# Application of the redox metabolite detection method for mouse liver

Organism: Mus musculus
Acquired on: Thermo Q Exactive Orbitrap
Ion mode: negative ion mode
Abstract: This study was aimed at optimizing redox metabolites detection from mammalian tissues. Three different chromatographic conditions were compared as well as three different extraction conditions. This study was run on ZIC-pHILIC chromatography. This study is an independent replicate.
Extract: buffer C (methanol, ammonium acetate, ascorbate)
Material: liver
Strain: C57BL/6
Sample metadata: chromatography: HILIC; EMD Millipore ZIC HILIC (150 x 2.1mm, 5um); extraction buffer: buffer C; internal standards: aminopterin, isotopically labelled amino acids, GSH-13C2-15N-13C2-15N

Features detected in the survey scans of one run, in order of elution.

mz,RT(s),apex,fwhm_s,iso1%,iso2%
647.346,133,4.0e4,12,55,-
419.257,133,3.4e4,13,-,-
234.158,133,2.6e4,42,-,-
137.967,133,2.6e4,6,-,-
250.064,133,2.6e4,9,-,-
457.296,133,2.5e4,4,-,-
369.313,133,2.5e4,13,-,-
595.351,133,2.4e4,10,-,-
329.028,134,2.5e4,7,-,-
297.171,134,1.3e5,10,43,-
155.108,134,1.1e5,18,-,-
488.310,134,7.0e4,18,-,-
540.330,134,3.8e4,15,-,-
857.525,134,3.5e4,12,-,-
298.047,134,3.0e4,4,-,-
405.620,134,2.7e4,7,-,-
332.037,134,2.5e4,7,-,-
499.307,134,2.4e4,10,-,-
268.236,134,2.3e4,18,-,-
397.051,135,3.0e4,10,-,-
285.171,135,2.6e4,12,-,-
431.231,136,1.0e5,7,26,-
242.160,136,9.6e4,4,25,-
305.187,136,5.3e4,7,-,-
296.164,136,4.0e4,5,-,-
359.187,136,3.4e4,10,-,-
131.035,136,3.4e4,22,-,-
264.073,136,3.2e4,9,-,-
143.035,136,3.2e4,10,-,-
277.156,136,3.2e4,9,-,-
768.551,136,2.5e4,6,-,-
251.165,136,2.5e4,9,-,-
125.061,136,2.2e4,7,-,-
249.149,137,1.3e5,17,18,-
207.058,137,1.9e5,10,-,-
487.307,137,1.7e5,19,-,-
341.281,137,1.3e5,8,15,-
226.181,137,1.2e5,21,-,-
187.007,137,1.2e5,9,-,-
345.208,137,7.6e4,18,-,-
